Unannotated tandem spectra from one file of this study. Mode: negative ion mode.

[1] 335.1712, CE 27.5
| m/z | rel. int. |
|---|---|
| 59.012 | 18 |
| 71.013 | 12 |
| 73.028 | 3 |
| 83.013 | 3 |
| 85.028 | 5 |
| 87.007 | 1 |
| 96.959 | 3 |
| 101.023 | 7 |
| 113.023 | 3 |
| 127.112 | 2 |
| 147.044 | 2 |
| 173.117 | 35 |
| 174.121 | 2 |
| 317.161 | 3 |
| 335.171 | 100 |

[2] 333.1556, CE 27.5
| m/z | rel. int. |
|---|---|
| 55.018 | 8 |
| 57.033 | 5 |
| 58.005 | 2 |
| 59.013 | 36 |
| 71.013 | 58 |
| 72.992 | 4 |
| 73.028 | 21 |
| 78.958 | 9 |
| 83.013 | 19 |
| 85.028 | 32 |
| 86.000 | 4 |
| 87.008 | 2 |
| 89.024 | 4 |
| 95.013 | 5 |
| 96.959 | 7 |
| 97.028 | 2 |
| 99.008 | 10 |
| 101.023 | 58 |
| 113.023 | 21 |
| 152.995 | 4 |
| 159.029 | 3 |
| 161.045 | 11 |
| 241.013 | 3 |
| 289.120 | 5 |
| 289.166 | 8 |
| 333.157 | 100 |

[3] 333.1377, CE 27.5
| m/z | rel. int. |
|---|---|
| 58.995 | 13 |
| 102.985 | 100 |
| 120.995 | 7 |

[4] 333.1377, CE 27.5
| m/z | rel. int. |
|---|---|
| 58.995 | 14 |
| 59.012 | 6 |
| 102.985 | 100 |
| 120.995 | 7 |

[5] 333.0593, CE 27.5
| m/z | rel. int. |
|---|---|
| 78.958 | 100 |
| 96.968 | 19 |
| 152.995 | 85 |
| 171.006 | 11 |
| 241.012 | 44 |
| 333.059 | 82 |

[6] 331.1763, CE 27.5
| m/z | rel. int. |
|---|---|
| 183.138 | 13 |
| 195.138 | 13 |
| 213.149 | 100 |
| 214.152 | 6 |

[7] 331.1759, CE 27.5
| m/z | rel. int. |
|---|---|
| 183.138 | 15 |
| 195.138 | 14 |
| 213.149 | 100 |
| 214.153 | 5 |
| 331.177 | 4 |

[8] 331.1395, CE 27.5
| m/z | rel. int. |
|---|---|
| 57.033 | 5 |
| 59.013 | 100 |
| 71.013 | 81 |
| 72.992 | 7 |
| 73.028 | 10 |
| 83.013 | 7 |
| 85.028 | 25 |
| 87.007 | 5 |
| 89.023 | 72 |
| 95.013 | 7 |
| 99.008 | 6 |
| 101.023 | 62 |
| 113.023 | 31 |
| 119.034 | 35 |
| 331.141 | 39 |

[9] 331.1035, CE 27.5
| m/z | rel. int. |
|---|---|
| 59.013 | 100 |
| 71.013 | 87 |
| 80.964 | 9 |
| 83.012 | 6 |
| 85.028 | 19 |
| 87.007 | 11 |
| 89.023 | 85 |
| 90.027 | 6 |
| 93.033 | 6 |
| 95.013 | 9 |
| 96.959 | 37 |
| 99.066 | 5 |
| 101.023 | 39 |
| 106.040 | 7 |
| 107.049 | 19 |
| 108.021 | 6 |
| 113.023 | 28 |
| 119.034 | 39 |
| 143.034 | 9 |
| 151.000 | 6 |
| 151.039 | 38 |
| 152.986 | 6 |
| 179.056 | 10 |
| 236.289 | 5 |
| 317.874 | 5 |

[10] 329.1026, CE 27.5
| m/z | rel. int. |
|---|---|
| 59.012 | 15 |
| 68.013 | 7 |
| 68.997 | 16 |
| 82.029 | 5 |
| 96.959 | 7 |
| 96.992 | 7 |
| 99.008 | 9 |
| 112.003 | 6 |
| 121.028 | 9 |
| 123.080 | 10 |
| 124.003 | 23 |
| 126.019 | 8 |
| 149.023 | 99 |
| 150.031 | 43 |
| 163.039 | 8 |
| 164.047 | 35 |
| 171.101 | 14 |
| 178.027 | 21 |
| 182.021 | 26 |
| 184.024 | 6 |
| 186.040 | 7 |
| 191.034 | 12 |
| 191.071 | 8 |
| 192.042 | 21 |
| 193.050 | 66 |
| 196.037 | 57 |
| 201.112 | 8 |
| 205.086 | 7 |
| 227.059 | 8 |
| 269.044 | 6 |
| 269.070 | 43 |
| 270.052 | 14 |
| 281.046 | 9 |
| 285.077 | 22 |
| 296.069 | 7 |
| 329.103 | 100 |

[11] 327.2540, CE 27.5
| m/z | rel. int. |
|---|---|
| 56.968 | 17 |
| 59.012 | 32 |
| 81.016 | 16 |
| 81.033 | 22 |
| 83.049 | 67 |
| 141.850 | 16 |
| 174.071 | 16 |
| 185.007 | 33 |
| 235.206 | 34 |
| 253.217 | 100 |
| 299.260 | 22 |

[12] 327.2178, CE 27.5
| m/z | rel. int. |
|---|---|
| 96.959 | 5 |
| 125.096 | 7 |
| 127.112 | 9 |
| 155.107 | 4 |
| 171.102 | 13 |
| 201.113 | 80 |
| 202.116 | 4 |
| 291.197 | 4 |
| 309.207 | 6 |
| 327.218 | 100 |

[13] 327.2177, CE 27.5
| m/z | rel. int. |
|---|---|
| 57.033 | 2 |
| 59.012 | 1 |
| 69.033 | 1 |
| 71.012 | 1 |
| 85.028 | 7 |
| 96.959 | 1 |
| 97.028 | 1 |
| 97.065 | 5 |
| 125.096 | 1 |
| 127.112 | 1 |
| 137.096 | 1 |
| 165.128 | 1 |
| 167.143 | 1 |
| 171.102 | 11 |
| 177.128 | 1 |
| 183.138 | 9 |
| 185.118 | 1 |
| 193.122 | 1 |
| 197.118 | 1 |
| 209.118 | 2 |
| 211.133 | 21 |
| 212.136 | 2 |
| 221.118 | 3 |
| 229.144 | 12 |
| 230.147 | 1 |
| 239.129 | 2 |
| 291.197 | 4 |
| 309.207 | 2 |
| 327.218 | 100 |

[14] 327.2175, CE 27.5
| m/z | rel. int. |
|---|---|
| 71.013 | 1 |
| 83.049 | 1 |
| 85.028 | 2 |
| 97.065 | 4 |
| 127.112 | 1 |
| 171.102 | 5 |
| 183.138 | 3 |
| 185.117 | 1 |
| 193.122 | 1 |
| 209.118 | 1 |
| 211.133 | 19 |
| 212.137 | 1 |
| 221.118 | 3 |
| 229.144 | 10 |
| 230.147 | 1 |
| 239.129 | 2 |
| 291.196 | 3 |
| 309.206 | 1 |
| 327.217 | 100 |

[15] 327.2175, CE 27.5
| m/z | rel. int. |
|---|---|
| 57.033 | 2 |
| 58.005 | 2 |
| 59.013 | 5 |
| 111.080 | 7 |
| 169.123 | 5 |
| 181.123 | 2 |
| 197.118 | 38 |
| 198.122 | 2 |
| 199.133 | 7 |
| 211.134 | 6 |
| 239.165 | 7 |
| 291.196 | 5 |
| 309.206 | 3 |
| 327.217 | 100 |

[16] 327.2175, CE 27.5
| m/z | rel. int. |
|---|---|
| 59.012 | 5 |
| 96.959 | 5 |
| 97.065 | 2 |
| 111.080 | 8 |
| 129.091 | 2 |
| 169.123 | 5 |
| 185.117 | 5 |
| 197.118 | 43 |
| 198.121 | 2 |
| 199.134 | 5 |
| 209.118 | 5 |
| 211.134 | 6 |
| 291.197 | 4 |
| 309.207 | 4 |
| 327.218 | 100 |

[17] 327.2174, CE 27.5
| m/z | rel. int. |
|---|---|
| 183.138 | 8 |
| 199.133 | 7 |
| 211.133 | 6 |
| 229.144 | 100 |
| 230.147 | 5 |
| 269.176 | 19 |
| 309.207 | 11 |
| 327.218 | 14 |

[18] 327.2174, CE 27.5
| m/z | rel. int. |
|---|---|
| 57.033 | 3 |
| 59.013 | 12 |
| 111.080 | 10 |
| 125.096 | 2 |
| 137.096 | 3 |
| 169.123 | 7 |
| 171.102 | 8 |
| 181.123 | 2 |
| 197.118 | 49 |
| 198.122 | 3 |
| 199.133 | 6 |
| 201.112 | 7 |
| 211.133 | 5 |
| 239.164 | 4 |
| 283.099 | 2 |
| 291.196 | 5 |
| 309.208 | 4 |
| 327.218 | 100 |

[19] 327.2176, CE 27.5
| m/z | rel. int. |
|---|---|
| 57.033 | 2 |
| 59.012 | 1 |
| 69.033 | 1 |
| 69.925 | 1 |
| 83.049 | 1 |
| 85.028 | 5 |
| 95.049 | 1 |
| 97.065 | 6 |
| 125.096 | 1 |
| 127.112 | 2 |
| 137.096 | 1 |
| 155.107 | 1 |
| 165.127 | 1 |
| 171.102 | 14 |
| 177.128 | 1 |
| 183.102 | 1 |
| 183.138 | 4 |
| 185.117 | 2 |
| 193.123 | 2 |
| 197.117 | 1 |
| 201.113 | 1 |
| 209.118 | 2 |
| 211.133 | 22 |
| 212.137 | 2 |
| 221.118 | 4 |
| 229.144 | 13 |
| 239.129 | 2 |
| 284.033 | 1 |
| 291.197 | 5 |
| 309.207 | 2 |
| 327.218 | 100 |

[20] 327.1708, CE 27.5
| m/z | rel. int. |
|---|---|
| 59.013 | 3 |
| 96.959 | 9 |
| 155.107 | 6 |
| 171.102 | 6 |
| 185.118 | 5 |
| 197.117 | 4 |
| 209.118 | 4 |
| 211.133 | 3 |
| 269.212 | 69 |
| 270.215 | 4 |
| 291.197 | 3 |
| 309.206 | 6 |
| 327.170 | 100 |

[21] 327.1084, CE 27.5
| m/z | rel. int. |
|---|---|
| 79.054 | 6 |
| 81.033 | 6 |
| 123.044 | 100 |

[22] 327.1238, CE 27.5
| m/z | rel. int. |
|---|---|
| 121.028 | 16 |
| 149.023 | 100 |
| 164.047 | 16 |
| 165.055 | 5 |
| 312.100 | 29 |
| 327.124 | 27 |

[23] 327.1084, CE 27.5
| m/z | rel. int. |
|---|---|
| 79.054 | 6 |
| 123.044 | 100 |

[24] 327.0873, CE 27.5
| m/z | rel. int. |
|---|---|
| 121.028 | 100 |
| 135.044 | 11 |
| 213.149 | 7 |
| 327.087 | 16 |

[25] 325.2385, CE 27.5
| m/z | rel. int. |
|---|---|
| 59.013 | 61 |
| 99.925 | 4 |
| 121.101 | 5 |
| 139.112 | 37 |
| 151.112 | 8 |
| 171.102 | 37 |
| 177.128 | 13 |
| 183.011 | 97 |
| 183.102 | 7 |
| 184.015 | 4 |
| 197.027 | 23 |
| 243.196 | 59 |
| 275.202 | 13 |
| 293.212 | 17 |
| 307.227 | 27 |
| 325.238 | 100 |

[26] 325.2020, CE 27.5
| m/z | rel. int. |
|---|---|
| 59.013 | 4 |
| 83.049 | 8 |
| 115.075 | 8 |
| 155.107 | 8 |
| 163.112 | 7 |
| 165.128 | 4 |
| 178.099 | 7 |
| 207.102 | 6 |
| 209.118 | 100 |
| 210.121 | 6 |
| 225.113 | 6 |
| 289.181 | 5 |
| 307.191 | 100 |
| 308.195 | 9 |
| 325.203 | 8 |

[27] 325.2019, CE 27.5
| m/z | rel. int. |
|---|---|
| 57.033 | 8 |
| 59.012 | 8 |
| 69.033 | 4 |
| 71.012 | 2 |
| 83.049 | 2 |
| 84.021 | 2 |
| 85.028 | 25 |
| 96.959 | 2 |
| 97.028 | 6 |
| 97.064 | 6 |
| 109.065 | 2 |
| 119.049 | 3 |
| 121.065 | 2 |
| 123.080 | 3 |
| 141.091 | 37 |
| 142.094 | 2 |
| 157.086 | 2 |
| 163.040 | 2 |
| 165.128 | 3 |
| 169.086 | 2 |
| 171.102 | 2 |
| 181.122 | 3 |
| 197.117 | 2 |
| 209.118 | 11 |
| 219.139 | 2 |
| 227.128 | 6 |
| 289.181 | 4 |
| 307.191 | 3 |
| 325.202 | 100 |

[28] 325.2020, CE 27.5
| m/z | rel. int. |
|---|---|
| 85.065 | 20 |
| 111.044 | 11 |
| 129.055 | 100 |
| 213.149 | 16 |

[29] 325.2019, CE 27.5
| m/z | rel. int. |
|---|---|
| 57.033 | 9 |
| 59.013 | 8 |
| 69.033 | 4 |
| 71.012 | 3 |
| 71.049 | 8 |
| 83.049 | 4 |
| 87.044 | 3 |
| 95.049 | 3 |
| 97.028 | 3 |
| 97.065 | 7 |
| 107.049 | 2 |
| 109.065 | 27 |
| 111.080 | 5 |
| 125.096 | 5 |
| 127.075 | 3 |
| 127.112 | 3 |
| 137.096 | 2 |
| 151.112 | 2 |
| 167.107 | 3 |
| 169.122 | 7 |
| 171.102 | 4 |
| 181.122 | 5 |
| 193.123 | 4 |
| 197.118 | 46 |
| 199.133 | 4 |
| 201.113 | 23 |
| 211.096 | 2 |
| 211.133 | 29 |
| 213.113 | 7 |
| 227.128 | 3 |
| 235.133 | 4 |
| 237.149 | 22 |
| 249.149 | 3 |
| 289.181 | 18 |
| 307.191 | 10 |
| 325.202 | 100 |

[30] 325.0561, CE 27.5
| m/z | rel. int. |
|---|---|
| 59.013 | 12 |
| 85.028 | 6 |
| 87.007 | 11 |
| 103.003 | 5 |
| 112.987 | 12 |
| 113.023 | 5 |
| 117.033 | 8 |
| 119.049 | 9 |
| 134.036 | 86 |
| 135.043 | 5 |
| 149.060 | 8 |
| 163.039 | 5 |
| 176.039 | 4 |
| 178.026 | 4 |
| 193.050 | 100 |

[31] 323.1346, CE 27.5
| m/z | rel. int. |
|---|---|
| 59.013 | 100 |
| 71.012 | 5 |
| 161.044 | 4 |

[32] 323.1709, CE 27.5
| m/z | rel. int. |
|---|---|
| 59.012 | 100 |

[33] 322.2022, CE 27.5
| m/z | rel. int. |
|---|---|
| 128.107 | 8 |
| 130.086 | 100 |
| 322.202 | 30 |

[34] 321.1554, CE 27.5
| m/z | rel. int. |
|---|---|
| 59.013 | 100 |
| 71.013 | 20 |
| 73.028 | 6 |
| 83.012 | 4 |
| 85.028 | 11 |
| 89.023 | 5 |
| 101.023 | 15 |
| 113.023 | 9 |
| 134.036 | 4 |
| 159.102 | 5 |
| 161.045 | 7 |
| 193.050 | 7 |
| 279.145 | 20 |
| 321.158 | 11 |

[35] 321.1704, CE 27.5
| m/z | rel. int. |
|---|---|
| 57.033 | 8 |
| 59.013 | 32 |
| 71.012 | 4 |
| 71.049 | 12 |
| 81.033 | 7 |
| 83.049 | 6 |
| 93.033 | 15 |
| 95.049 | 68 |
| 97.064 | 11 |
| 107.049 | 14 |
| 109.065 | 14 |
| 111.044 | 10 |
| 121.028 | 8 |
| 121.065 | 7 |
| 123.044 | 6 |
| 123.080 | 10 |
| 125.096 | 61 |
| 135.044 | 8 |
| 149.060 | 12 |
| 151.076 | 100 |
| 165.055 | 9 |
| 167.070 | 7 |
| 171.102 | 17 |
| 178.063 | 5 |
| 185.117 | 19 |
| 223.133 | 6 |
| 247.132 | 5 |
| 263.129 | 5 |
| 265.144 | 33 |
| 303.160 | 14 |
| 321.171 | 47 |

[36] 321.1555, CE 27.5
| m/z | rel. int. |
|---|---|
| 59.013 | 48 |
| 71.013 | 21 |
| 85.028 | 5 |
| 89.023 | 18 |
| 101.023 | 15 |
| 113.023 | 9 |
| 113.096 | 29 |
| 119.034 | 8 |
| 141.091 | 6 |
| 159.102 | 70 |
| 321.155 | 100 |

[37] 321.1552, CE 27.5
| m/z | rel. int. |
|---|---|
| 59.012 | 58 |
| 71.012 | 22 |
| 85.028 | 7 |
| 89.023 | 19 |
| 101.023 | 14 |
| 113.023 | 8 |
| 113.096 | 29 |
| 119.034 | 7 |
| 141.091 | 6 |
| 159.102 | 67 |
| 321.155 | 100 |

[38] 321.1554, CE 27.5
| m/z | rel. int. |
|---|---|
| 59.012 | 100 |
| 87.007 | 9 |

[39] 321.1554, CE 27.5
| m/z | rel. int. |
|---|---|
| 59.013 | 100 |
| 89.023 | 4 |

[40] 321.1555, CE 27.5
| m/z | rel. int. |
|---|---|
| 59.013 | 100 |
| 96.959 | 6 |
| 136.076 | 4 |

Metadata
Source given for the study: Taraxacum mongolicum
MS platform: Q Exactive
Data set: Reference metabolome of Taraxacum mongolicum, several tissues, redundant spectra removed
